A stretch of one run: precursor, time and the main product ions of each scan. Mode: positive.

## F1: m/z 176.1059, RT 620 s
m/e,Height
81.0453,0.024
82.0531,0.356
83.0610,0.038
93.0452,0.065
94.0530,0.147
95.0608,0.203
107.0607,0.023
108.0685,0.100
109.0399,0.027
110.0717,0.028
120.0558,0.058
122.0714,0.038
134.0713,0.524
135.0791,1.000
136.0740,0.028
136.0851,0.079
137.0820,0.030
148.0866,0.027
149.0823,0.027
153.0895,0.071
161.0820,0.087
176.1057,0.660

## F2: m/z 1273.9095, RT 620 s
m/e,Height
89.0601,0.021
91.9226,0.011
95.0164,0.013
97.0415,0.010
103.0757,0.347
133.0869,0.012
147.0479,0.017
147.1025,0.063
191.9774,0.012
227.0235,0.016
227.2010,0.025
255.2338,0.023
282.7976,0.012
297.1925,0.013
309.2782,0.109
310.2838,0.067
311.2890,0.044
422.0024,0.012
991.6517,0.046
992.6578,0.018
1273.9098,1.000

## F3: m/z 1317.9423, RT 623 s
m/e,Height
87.0454,0.023
89.0612,0.042
103.0758,0.711
147.1016,0.152
225.0451,0.036
309.2834,0.125
310.2843,0.070
1317.9366,1.000

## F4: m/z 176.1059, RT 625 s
m/e,Height
81.0453,0.028
82.0531,0.367
83.0610,0.046
93.0452,0.080
94.0530,0.192
95.0609,0.225
96.0691,0.028
97.0766,0.033
108.0685,0.115
110.0716,0.040
120.0558,0.067
122.0714,0.046
134.0714,0.606
135.0792,1.000
136.0742,0.040
136.0856,0.104
137.0821,0.041
148.0869,0.032
149.0822,0.031
153.0895,0.060
161.0820,0.094
176.1058,0.573

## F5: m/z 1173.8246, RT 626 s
m/e,Height
89.0611,0.109
91.0589,0.022
95.0170,0.041
103.0758,1.000
104.0795,0.044
117.0921,0.023
133.0866,0.046
147.0487,0.071
147.1036,0.182
190.2162,0.022
225.0451,0.068
255.2362,0.161
269.2522,0.112
283.2673,0.116
299.0661,0.030
311.2961,0.033
447.3514,0.031
1173.8203,0.616

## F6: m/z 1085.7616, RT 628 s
m/e,Height
87.0453,0.021
89.0603,0.071
91.0585,0.017
95.0173,0.057
103.0757,0.680
104.0798,0.035
117.0921,0.019
133.0877,0.045
147.0492,0.049
147.1015,0.121
225.0457,0.035
255.2318,0.194
256.2373,0.020
269.2471,0.117
283.2628,0.146
284.2721,0.037
299.0660,0.035
311.2981,0.045
447.3507,0.017
859.5793,0.015
1085.7682,1.000

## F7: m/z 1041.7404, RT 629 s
m/e,Height
89.0611,0.096
91.0588,0.050
95.0165,0.058
103.0757,0.870
104.0802,0.042
117.0923,0.018
133.0876,0.050
147.0473,0.063
147.1014,0.148
167.0566,0.025
225.0451,0.042
255.2318,0.057
269.2525,0.046
283.2643,0.024
299.0673,0.033
1041.7419,1.000

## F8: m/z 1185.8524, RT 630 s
m/e,Height
83.9096,0.007
89.0605,0.016
91.0583,0.009
95.0171,0.014
103.0757,0.278
104.0796,0.009
133.0873,0.012
147.0479,0.008
147.1016,0.052
160.9569,0.006
186.0438,0.007
191.0755,0.007
225.0456,0.009
255.2343,0.007
299.0648,0.011
309.2790,0.051
310.2824,0.051
311.2896,0.026
626.7043,0.007
903.5949,0.044
904.6183,0.010
1185.8564,1.000

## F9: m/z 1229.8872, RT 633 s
m/e,Height
81.0706,0.006
89.0604,0.025
95.0166,0.009
103.0758,0.239
104.0794,0.007
133.0866,0.009
147.0471,0.008
147.1017,0.046
191.0773,0.007
211.0255,0.007
225.0446,0.007
269.0723,0.007
273.9836,0.007
309.2800,0.046
310.2825,0.061
311.2878,0.013
343.7924,0.007
947.6329,0.034
948.6343,0.010
1229.8831,1.000

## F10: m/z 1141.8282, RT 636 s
m/e,Height
89.0611,0.022
91.0589,0.007
95.0173,0.018
103.0757,0.192
104.0798,0.013
133.0868,0.007
147.0486,0.006
147.1017,0.032
299.0637,0.005
309.2835,0.025
310.2818,0.033
311.2904,0.021
359.0357,0.007
859.5777,0.043
860.5781,0.024
1122.7238,0.006
1141.8306,1.000

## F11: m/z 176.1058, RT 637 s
m/e,Height
82.0531,0.382
83.0610,0.037
93.0452,0.069
94.0530,0.143
95.0608,0.219
96.0690,0.030
97.0766,0.025
108.0685,0.098
109.0768,0.030
110.0716,0.033
120.0558,0.070
122.0715,0.045
134.0713,0.500
135.0791,1.000
136.0742,0.043
136.0855,0.101
137.0821,0.037
148.0867,0.033
149.0823,0.029
153.0896,0.076
161.0820,0.092
176.1057,0.690

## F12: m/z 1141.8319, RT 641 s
m/e,Height
89.0609,0.014
95.0172,0.008
103.0757,0.147
133.0875,0.006
147.0480,0.005
147.1036,0.022
283.2688,0.005
309.2780,0.033
310.2875,0.033
311.2910,0.019
859.5771,0.037
860.5927,0.014
1141.8302,1.000

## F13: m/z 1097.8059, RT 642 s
m/e,Height
87.0452,0.006
89.0611,0.017
91.0586,0.006
95.0167,0.008
103.0757,0.171
104.0798,0.006
133.0875,0.005
147.1034,0.033
225.0452,0.006
299.0650,0.006
309.2837,0.021
310.2827,0.022
311.2891,0.006
495.2875,0.006
815.5463,0.043
816.5546,0.026
1097.8042,1.000

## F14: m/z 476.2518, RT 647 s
m/e,Height
111.0456,0.033
116.1446,0.033
130.1608,0.049
155.0702,0.282
173.0833,0.081
200.2372,1.000
201.2409,0.218
217.1094,0.042
389.1882,0.038
433.2063,0.247
434.2116,0.067

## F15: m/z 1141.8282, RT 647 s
m/e,Height
90.9778,0.007
103.0757,0.089
147.1030,0.016
158.9649,0.006
226.9541,0.017
309.2827,0.009
310.2862,0.006
859.5724,0.039
860.5915,0.017
1127.0256,0.006
1141.8298,1.000

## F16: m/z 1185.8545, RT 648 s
m/e,Height
81.9661,0.019
89.0608,0.024
90.9777,0.023
103.0757,0.305
137.9557,0.022
158.9659,0.032
226.9539,0.052
725.2905,0.025
1185.8551,1.000

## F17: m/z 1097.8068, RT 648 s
m/e,Height
90.9778,0.008
103.0759,0.056
147.1030,0.014
158.9659,0.006
226.9542,0.014
310.2842,0.006
329.2480,0.006
495.2886,0.008
815.5469,0.030
816.5652,0.020
1003.1053,0.005
1097.8040,1.000

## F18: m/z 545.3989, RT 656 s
m/e,Height
200.2371,1.000
201.2435,0.136
268.8776,0.023
270.3152,0.303
271.3234,0.063
481.1101,0.046

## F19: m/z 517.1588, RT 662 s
m/e,Height
84.9608,0.097
89.0609,0.053
156.9769,0.056
163.0300,0.232
232.9308,0.102
250.9399,0.091
251.0805,0.604
255.0577,0.077
266.9162,0.061
273.0647,0.393
299.0645,0.073
361.1234,0.314
364.4253,0.054
517.1591,1.000

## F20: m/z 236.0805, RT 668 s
m/e,Height
84.9603,0.098
111.0445,0.119
113.9639,0.116
131.9761,0.076
155.0702,0.555
155.9769,0.098
156.0755,0.062
163.0278,0.319
169.9329,0.212
173.0813,0.143
181.0410,0.068
183.9121,0.231
193.0971,0.127
201.9225,0.259
203.9385,0.202
213.9225,1.000
214.0856,0.195
214.9255,0.088
219.9365,0.110
226.8969,0.082
231.9335,0.177
236.0805,0.660

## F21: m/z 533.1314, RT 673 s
m/e,Height
102.0926,0.108
155.0711,0.149
179.0002,0.632
242.8753,0.041
245.0126,0.109
245.0512,0.076
247.1722,0.044
267.0529,0.320
268.0601,0.071
271.0265,0.613
289.0368,0.506
315.0580,0.254
318.9596,0.057
377.0890,0.954
378.0992,0.191
389.6853,0.049
505.1432,0.100
533.1317,1.000

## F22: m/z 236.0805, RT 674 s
m/e,Height
111.0445,0.087
113.9640,0.082
155.0702,0.283
155.9765,0.070
156.0750,0.026
163.0300,0.155
169.9327,0.203
173.0833,0.084
183.9121,0.261
185.9276,0.094
193.1002,0.080
201.9228,0.282
203.9383,0.192
213.9225,1.000
214.0856,0.100
214.9265,0.068
217.1106,0.045
219.9329,0.111
226.8973,0.056
229.0765,0.028
231.9330,0.190
236.0802,0.358

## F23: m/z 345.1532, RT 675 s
m/e,Height
113.9647,0.037
114.0922,0.027
155.0724,0.136
159.9706,0.024
173.0828,0.047
178.0762,0.023
217.1095,0.033
226.8956,0.038
308.8133,0.029
308.8517,0.034
345.1521,1.000

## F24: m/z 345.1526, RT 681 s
m/e,Height
83.0501,0.031
84.9607,0.037
111.0455,0.035
114.0921,0.039
155.0718,0.064
173.0823,0.104
217.1099,0.034
226.8964,0.045
253.8824,0.046
322.8677,0.046
336.8080,0.033
345.1516,1.000

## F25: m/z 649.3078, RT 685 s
m/e,Height
111.0456,0.169
155.0701,1.000
156.0751,0.041
173.0832,0.234
217.1105,0.248
315.2567,0.038
372.8023,0.045

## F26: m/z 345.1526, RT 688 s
m/e,Height
80.8723,0.023
132.0233,0.025
155.0722,0.160
173.0824,0.102
253.8835,0.040
322.8645,0.076
345.1520,1.000

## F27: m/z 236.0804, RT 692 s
m/e,Height
111.0456,0.023
155.0703,0.133
156.0757,0.021
159.0691,0.020
163.0300,0.060
169.9327,0.169
173.0807,0.046
183.9120,0.201
185.9305,0.059
193.0977,0.037
201.9225,0.230
203.9383,0.197
213.8939,0.036
213.9225,1.000
214.0853,0.048
214.9264,0.063
219.9332,0.093
231.9329,0.146
236.0804,0.140

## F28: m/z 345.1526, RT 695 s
m/e,Height
106.8748,0.028
111.0451,0.040
155.0722,0.158
173.0828,0.059
226.8932,0.024
234.9921,0.029
250.8803,0.027
294.8715,0.051
322.8690,0.125
345.1522,1.000

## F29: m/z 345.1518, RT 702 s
m/e,Height
84.9599,0.021
85.9374,0.024
155.0608,0.029
155.0725,0.169
173.0834,0.121
294.8728,0.036
322.8346,0.032
322.8684,0.158
345.1519,1.000

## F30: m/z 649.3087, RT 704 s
m/e,Height
111.0454,0.081
155.0703,1.000
156.0758,0.098
173.0834,0.254
206.2087,0.055
206.2292,0.060
217.1104,0.299
258.1672,0.046
350.0630,0.053
442.0072,0.062
605.2943,0.065
649.3152,0.089

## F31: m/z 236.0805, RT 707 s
m/e,Height
84.9612,0.026
111.0456,0.028
155.0702,0.170
156.0761,0.022
159.0697,0.025
163.0277,0.080
169.9329,0.214
173.0807,0.039
183.9121,0.233
185.9278,0.076
186.9383,0.031
193.1002,0.030
201.9226,0.246
203.9385,0.210
213.8943,0.032
213.9226,1.000
214.0853,0.076
214.9266,0.074
219.9333,0.105
231.9332,0.194
236.0806,0.207

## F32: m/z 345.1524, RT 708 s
m/e,Height
91.0021,0.025
111.0456,0.031
155.0723,0.166
165.9278,0.024
173.0825,0.055
215.2657,0.026
217.1099,0.029
247.0536,0.028
294.8736,0.031
322.8689,0.150
345.1517,1.000

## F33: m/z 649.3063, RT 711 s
m/e,Height
83.0503,0.052
111.0457,0.240
117.9016,0.055
155.0703,1.000
162.9415,0.060
173.0824,0.192
217.1069,0.369
407.7589,0.050
408.4013,0.050
505.1593,0.065

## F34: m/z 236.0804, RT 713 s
m/e,Height
111.0445,0.041
155.0703,0.207
156.0758,0.024
159.0693,0.023
163.0277,0.082
169.9328,0.187
172.0589,0.026
173.0833,0.041
181.0407,0.028
181.0648,0.024
183.9122,0.218
185.9277,0.050
193.1004,0.035
201.9226,0.246
203.9384,0.208
213.8941,0.034
213.9226,1.000
214.0859,0.073
214.9230,0.075
219.9333,0.106
231.9331,0.161
236.0804,0.245

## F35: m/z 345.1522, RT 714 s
m/e,Height
84.9607,0.028
127.8796,0.025
155.0723,0.146
173.0832,0.048
217.1104,0.032
282.9380,0.021
294.8712,0.034
322.8668,0.097
345.1522,1.000

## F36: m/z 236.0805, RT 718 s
m/e,Height
84.9611,0.029
101.0613,0.031
111.0444,0.048
155.0703,0.172
163.0301,0.092
169.9329,0.174
172.0595,0.023
173.0831,0.035
181.0405,0.025
181.0650,0.030
183.9120,0.221
185.9284,0.057
193.0994,0.034
201.9226,0.253
203.9384,0.173
213.8943,0.033
213.9225,1.000
214.0854,0.056
214.9265,0.069
219.9331,0.106
231.9332,0.175
236.0805,0.232

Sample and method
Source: Homo sapiens
MS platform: Q Exactive
Study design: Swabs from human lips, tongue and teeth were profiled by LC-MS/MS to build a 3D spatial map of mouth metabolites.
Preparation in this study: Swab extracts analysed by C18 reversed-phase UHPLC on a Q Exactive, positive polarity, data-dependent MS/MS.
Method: C18 RP-UHPLC, Q Exactive, positive mode
Material: mouth swab
Title: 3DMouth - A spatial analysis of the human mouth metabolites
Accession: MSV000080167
